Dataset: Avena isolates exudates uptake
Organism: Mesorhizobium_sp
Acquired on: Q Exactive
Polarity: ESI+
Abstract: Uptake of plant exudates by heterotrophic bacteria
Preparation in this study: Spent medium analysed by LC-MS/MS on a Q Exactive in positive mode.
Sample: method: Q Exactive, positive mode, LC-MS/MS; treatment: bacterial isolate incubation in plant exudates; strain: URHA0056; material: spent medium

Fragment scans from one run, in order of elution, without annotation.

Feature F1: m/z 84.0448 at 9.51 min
mz,intensity
84.045,999
57.911,17
56.050,427
55.055,36

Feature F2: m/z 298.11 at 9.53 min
mz,intensity
294.781,25
275.176,30
274.975,45
187.001,42
179.928,24
167.054,42
152.940,22
136.062,999
130.939,28
85.029,29

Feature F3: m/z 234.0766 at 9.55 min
mz,intensity
234.077,615
214.966,11
145.996,13
144.993,999
112.074,262

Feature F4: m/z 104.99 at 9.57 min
mz,intensity
88.076,999
70.066,810
62.061,19

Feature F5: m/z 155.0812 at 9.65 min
mz,intensity
155.081,461
149.972,186
138.075,34
137.071,999
131.962,120
109.077,46
101.890,30
95.061,523
73.077,30
51.912,20

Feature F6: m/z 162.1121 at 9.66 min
mz,intensity
162.113,999
144.102,28
126.055,9
105.034,34
103.095,27
102.092,840
102.056,11
90.056,438
84.082,183
73.066,271
72.045,36
55.055,128

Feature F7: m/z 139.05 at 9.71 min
mz,intensity
139.050,229
134.997,641
121.040,397
116.986,999
98.976,977
95.061,42
93.045,19
74.097,20
71.953,68
56.966,100

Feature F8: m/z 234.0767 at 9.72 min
mz,intensity
234.077,621
164.862,15
144.993,999
117.155,14
112.074,241
54.918,12

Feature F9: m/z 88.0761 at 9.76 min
mz,intensity
88.076,999
72.082,185
72.045,48
71.070,9
70.066,351

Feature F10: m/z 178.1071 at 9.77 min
mz,intensity
178.108,794
174.820,11
160.096,19
149.024,43
133.106,17
132.102,999
114.092,139
102.092,12
88.077,55
88.022,97
70.066,12
58.066,20

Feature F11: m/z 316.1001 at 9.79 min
mz,intensity
316.100,999
244.080,117
226.069,250
138.155,27
96.882,26

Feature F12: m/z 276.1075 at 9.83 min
mz,intensity
240.035,26
234.078,85
192.024,30
186.076,196
168.066,244
144.066,238
139.059,33
138.055,999
126.055,361
98.061,41
96.045,26
90.078,20
84.045,107
57.012,21

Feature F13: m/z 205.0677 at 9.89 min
mz,intensity
205.069,520
168.079,32
163.969,51
149.024,999
142.035,198
116.054,107
57.071,125
53.070,22

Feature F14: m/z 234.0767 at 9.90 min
mz,intensity
234.077,618
202.842,11
168.154,10
145.972,11
144.993,999
112.074,284
88.022,16
60.045,13

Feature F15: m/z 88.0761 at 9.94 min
mz,intensity
88.076,999
72.999,6
72.082,234
72.045,48
71.069,7
71.050,9
70.066,358

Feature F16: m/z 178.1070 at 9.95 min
mz,intensity
178.108,918
160.097,19
147.048,10
133.106,19
132.102,999
114.092,157
102.092,16
98.985,10
88.077,86
88.022,106
74.061,15
58.066,11

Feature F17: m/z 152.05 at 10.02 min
mz,intensity
152.048,999
134.060,36
81.078,28
59.074,296
58.066,238

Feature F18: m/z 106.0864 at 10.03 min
mz,intensity
106.087,601
101.114,39
88.076,999
71.050,80
70.066,638
60.045,100
58.066,326
53.945,36
53.040,51

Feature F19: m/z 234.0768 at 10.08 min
mz,intensity
234.077,665
145.996,19
144.993,999
112.074,257

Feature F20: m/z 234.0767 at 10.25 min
mz,intensity
234.077,631
169.171,39
144.993,999
133.131,37
112.074,297
97.002,33
67.014,29
63.001,33

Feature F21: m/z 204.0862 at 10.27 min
mz,intensity
188.056,61
186.076,796
158.082,999
149.023,194
140.071,326
138.055,112
130.087,68
128.071,236
126.055,111
116.034,43
114.056,83
112.076,54
100.076,72
88.040,102

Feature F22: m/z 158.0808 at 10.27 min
mz,intensity
158.081,149
140.071,324
130.087,718
128.071,550
114.055,409
112.076,999
100.076,927
88.076,222
86.061,123
82.066,167
74.932,135
70.066,179
58.066,305
56.051,267

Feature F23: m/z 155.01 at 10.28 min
mz,intensity
155.011,142
116.995,15
98.985,999
95.061,10
57.035,128

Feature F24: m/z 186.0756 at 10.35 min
mz,intensity
186.076,669
158.081,999
143.045,35
140.071,367
138.055,37
130.086,103
128.071,293
114.055,122
112.076,95
100.076,53
99.056,118
88.022,85
87.045,62
70.066,80

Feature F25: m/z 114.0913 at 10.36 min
mz,intensity
114.092,999
97.030,11
96.082,42
95.061,49
86.061,94
85.029,15
79.055,57
72.082,11
70.066,65
69.071,49
69.034,41
68.998,11
68.050,110
55.019,12

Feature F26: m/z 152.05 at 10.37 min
mz,intensity
152.047,999
134.060,56
127.162,24
84.037,21
69.896,21
59.074,284
58.066,184

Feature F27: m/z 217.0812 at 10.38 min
mz,intensity
217.082,114
199.072,46
173.081,29
171.076,38
155.071,31
153.066,137
153.000,34
116.035,40
110.990,48
106.050,999
99.027,34
84.045,443
70.066,98
60.045,105

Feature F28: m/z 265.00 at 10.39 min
mz,intensity
265.004,762
256.004,260
241.988,999
230.745,27
223.977,331
221.253,26
219.066,34
212.815,33
212.067,26
138.947,22
104.925,27
96.923,27
92.086,24
81.071,25

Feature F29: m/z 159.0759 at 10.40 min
mz,intensity
159.077,95
142.050,121
131.082,999
114.055,456
113.071,84
102.056,144
100.076,30
96.045,29
85.077,99
76.929,204
70.066,69
70.030,29
68.050,31
58.066,86

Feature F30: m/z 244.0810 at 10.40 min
mz,intensity
244.081,36
226.071,398
204.930,26
180.066,149
130.050,999
116.071,28
97.029,425
84.045,116

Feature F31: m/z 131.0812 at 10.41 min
mz,intensity
131.082,999
114.055,74
102.056,885
88.040,228
86.061,166
85.077,372
85.049,65
85.029,179
84.045,744
72.069,231
68.050,73
60.045,216
58.066,176
56.051,353

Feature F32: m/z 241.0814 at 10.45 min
mz,intensity
241.081,155
223.072,35
221.192,14
212.816,19
195.077,26
167.082,15
130.050,426
129.066,58
103.076,30
102.056,33
85.066,168
85.049,26
84.045,999
60.045,22

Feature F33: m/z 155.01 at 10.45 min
mz,intensity
155.011,133
116.995,11
98.985,999
95.061,38
57.035,125

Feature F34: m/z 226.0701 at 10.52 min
mz,intensity
226.072,241
212.803,36
207.069,36
180.066,181
152.071,31
142.050,23
130.050,297
107.050,37
97.029,436
90.056,98
84.045,151
70.066,31
69.071,171
60.045,999

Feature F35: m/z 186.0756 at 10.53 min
mz,intensity
186.076,746
158.081,999
140.071,482
138.055,104
130.086,103
128.071,345
126.055,42
114.055,156
112.076,94
100.076,86
99.056,294
88.022,303
87.045,139
70.066,467

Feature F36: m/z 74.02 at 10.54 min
mz,intensity
56.051,999
54.984,554

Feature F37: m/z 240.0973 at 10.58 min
mz,intensity
240.098,999
212.827,29
212.103,154
196.915,30
196.108,73
194.093,906
166.098,170
118.064,31
95.061,215
89.060,35
84.045,186
60.045,157
50.037,28

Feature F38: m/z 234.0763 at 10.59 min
mz,intensity
234.077,690
229.189,29
144.993,999
112.074,234
88.022,31

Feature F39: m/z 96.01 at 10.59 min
mz,intensity
68.050,999
54.035,241

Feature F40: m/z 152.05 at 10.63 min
mz,intensity
152.047,999
134.060,39
117.084,21
99.058,20
61.908,23
59.074,330
58.066,220
56.966,23
54.012,16

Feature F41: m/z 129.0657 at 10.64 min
mz,intensity
129.066,942
84.064,32
84.045,131
83.061,999
56.051,17

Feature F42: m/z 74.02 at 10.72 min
mz,intensity
67.742,901
63.707,888
59.581,882
56.051,999
54.314,739

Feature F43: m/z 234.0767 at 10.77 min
mz,intensity
234.077,680
193.020,36
174.919,28
144.993,999
112.074,251
75.898,26

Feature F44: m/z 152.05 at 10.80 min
mz,intensity
152.048,999
134.061,88
97.879,18
59.074,246
58.066,200

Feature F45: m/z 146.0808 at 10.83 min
mz,intensity
146.081,999
130.050,36
128.071,323
123.964,27
118.050,55
101.080,28
100.076,602
100.040,454
88.040,40
84.045,47
82.066,837
70.030,375
60.045,269
55.055,96

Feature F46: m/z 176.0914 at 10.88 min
mz,intensity
176.092,688
158.082,355
149.024,293
132.066,188
130.087,999
129.105,239
116.071,101
112.076,888
104.997,53
98.985,92
84.045,52
60.057,87

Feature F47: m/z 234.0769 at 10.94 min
mz,intensity
234.077,706
144.993,999
119.123,37
112.074,369
95.132,27
88.022,35

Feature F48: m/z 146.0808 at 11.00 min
mz,intensity
146.081,999
128.071,400
100.076,466
100.040,60
86.061,43
82.066,884
70.030,33
55.055,53

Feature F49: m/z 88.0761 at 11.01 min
mz,intensity
88.076,999
72.999,5
72.082,109
72.045,39
70.066,302

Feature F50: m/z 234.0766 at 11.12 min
mz,intensity
234.077,702
144.993,999
112.074,301
91.055,56
68.949,32

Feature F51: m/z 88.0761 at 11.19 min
mz,intensity
88.076,999
72.082,110
72.045,41
70.066,286

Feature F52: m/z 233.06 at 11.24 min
mz,intensity
233.063,659
212.820,40
144.993,999
135.173,34
112.074,254
85.877,31

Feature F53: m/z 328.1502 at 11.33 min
mz,intensity
328.151,881
238.117,41
228.106,97
227.103,999
210.123,45
185.092,41
183.113,110
176.990,41
174.993,130
169.098,32
150.986,26
114.055,300
98.985,524

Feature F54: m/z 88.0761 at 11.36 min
mz,intensity
88.076,999
72.082,121
72.045,55
70.066,302

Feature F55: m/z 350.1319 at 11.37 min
mz,intensity
350.133,999
340.324,67
322.138,116
278.111,785
246.763,72
234.121,321
216.001,65
212.815,69
165.064,71

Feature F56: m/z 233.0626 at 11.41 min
mz,intensity
233.064,999
144.993,617
112.074,163
77.918,27
66.932,29

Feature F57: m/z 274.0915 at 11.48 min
mz,intensity
261.947,46
256.082,88
238.072,336
233.064,86
202.796,45
142.063,46
142.051,107
130.050,999
127.087,67
97.029,475

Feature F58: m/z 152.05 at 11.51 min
mz,intensity
152.047,999
134.060,30
59.899,18
59.074,223
58.066,214
55.034,17

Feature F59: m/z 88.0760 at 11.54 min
mz,intensity
88.076,999
72.082,113
72.045,43
70.066,320

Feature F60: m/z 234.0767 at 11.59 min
mz,intensity
234.078,698
145.996,34
144.993,999
112.074,251
109.141,24
86.941,24
73.945,24
67.984,22

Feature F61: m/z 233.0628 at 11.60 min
mz,intensity
233.063,636
144.993,999
135.136,54
112.074,244
80.982,45
73.887,53
68.935,45

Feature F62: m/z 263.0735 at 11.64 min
mz,intensity
104.993,999
87.015,80

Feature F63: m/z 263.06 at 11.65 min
mz,intensity
229.052,87
150.016,91
104.993,999
68.096,76

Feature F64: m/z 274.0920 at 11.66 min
mz,intensity
274.093,116
256.082,235
238.071,481
226.071,199
192.067,128
183.956,29
164.071,36
142.050,286
130.050,999
127.040,98
114.056,32
109.029,55
97.029,609
84.045,55

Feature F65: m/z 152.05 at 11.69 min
mz,intensity
152.048,999
135.153,25
134.061,27
65.993,23
59.074,258
58.066,206

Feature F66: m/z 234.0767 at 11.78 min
mz,intensity
234.077,855
144.993,999
116.115,39
112.074,332
94.982,32
67.003,31
51.052,28

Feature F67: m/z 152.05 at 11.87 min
mz,intensity
152.047,999
99.104,22
59.074,242
58.066,196

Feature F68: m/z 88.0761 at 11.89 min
mz,intensity
88.076,999
72.082,107
72.045,51
70.066,344
68.050,6

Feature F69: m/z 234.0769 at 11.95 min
mz,intensity
234.078,685
150.077,24
144.993,999
126.935,28
112.074,289
79.919,30
56.050,23

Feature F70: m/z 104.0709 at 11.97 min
mz,intensity
104.071,75
90.042,16
88.076,20
87.045,999
86.061,316
70.066,20
69.034,266
58.066,38

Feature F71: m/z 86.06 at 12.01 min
mz,intensity
86.061,478
69.034,999
68.050,21
65.973,22
58.986,19
53.003,34

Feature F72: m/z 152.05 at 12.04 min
mz,intensity
152.048,999
134.060,33
59.074,259
58.066,227

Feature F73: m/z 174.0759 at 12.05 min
mz,intensity
174.076,421
160.970,35
128.071,999
114.055,618
98.985,195
85.924,32
82.066,65
70.066,53

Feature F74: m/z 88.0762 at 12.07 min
mz,intensity
88.076,999
72.999,5
72.082,115
72.045,46
70.066,310

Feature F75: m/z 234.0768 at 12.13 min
mz,intensity
234.077,725
199.379,27
181.599,29
144.993,999
126.431,22
112.630,23
112.074,255
92.843,22
79.212,22
67.183,23
60.583,21
55.492,22
54.821,25

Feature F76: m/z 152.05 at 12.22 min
mz,intensity
152.048,999
89.932,25
80.111,17
59.074,249
58.066,199

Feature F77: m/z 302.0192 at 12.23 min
mz,intensity
302.020,264
186.045,58
174.009,89
157.006,75
132.946,55
130.967,81
116.951,74
114.936,152
112.100,999
99.948,72
90.949,76
72.938,165
71.930,61
70.066,205

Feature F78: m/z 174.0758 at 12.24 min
mz,intensity
174.076,399
128.071,527
114.055,999
98.985,116
86.061,39
70.066,24
53.943,18

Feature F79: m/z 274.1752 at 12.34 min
mz,intensity
274.176,250
225.063,84
171.113,511
129.103,999
104.071,340

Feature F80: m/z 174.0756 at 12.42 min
mz,intensity
174.076,315
155.905,15
128.071,366
115.059,28
114.055,999
98.985,90
86.061,29
81.957,15
70.066,20

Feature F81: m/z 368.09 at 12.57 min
mz,intensity
324.001,102
320.087,17
264.989,54
242.988,16
200.971,18
83.968,15
60.057,999
59.061,182

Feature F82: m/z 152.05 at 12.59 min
mz,intensity
152.048,999
134.060,44
59.074,247
58.066,242

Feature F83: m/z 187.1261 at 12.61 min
mz,intensity
187.126,551
104.993,55
88.022,999
83.086,123

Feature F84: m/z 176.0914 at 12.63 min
mz,intensity
176.092,907
171.810,29
158.081,40
149.024,110
140.071,404
129.105,39
126.835,30
116.071,999
98.985,39
98.061,815
90.056,294
87.045,742

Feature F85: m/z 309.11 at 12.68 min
mz,intensity
309.106,224
281.111,57
247.103,45
237.084,155
214.873,35
212.804,37
208.059,37
72.051,29
60.057,999
59.061,325

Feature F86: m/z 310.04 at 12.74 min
mz,intensity
293.929,32
281.112,26
237.084,108
146.903,26
143.990,24
93.893,25
76.961,24
63.003,20
61.032,26
60.057,999
59.061,132

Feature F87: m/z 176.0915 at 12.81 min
mz,intensity
176.092,999
149.024,35
140.071,370
129.105,11
117.075,41
116.071,984
99.064,13
98.985,27
98.061,724
90.056,244
88.048,12
87.045,714
72.045,25
70.066,25

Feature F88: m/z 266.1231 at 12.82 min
mz,intensity
266.123,217
249.116,43
248.113,999
248.089,51
236.918,28
230.103,199
193.139,28
183.991,26
182.082,115
158.842,24
116.071,38
98.060,62
86.061,42

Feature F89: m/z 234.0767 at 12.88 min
mz,intensity
234.077,800
183.923,54
179.063,50
144.993,999
113.857,59
112.074,269

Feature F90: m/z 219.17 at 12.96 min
mz,intensity
202.107,790
156.931,463
132.102,999
87.045,887
86.078,436

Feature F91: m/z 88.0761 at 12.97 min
mz,intensity
88.076,999
72.082,101
72.045,55
70.066,272
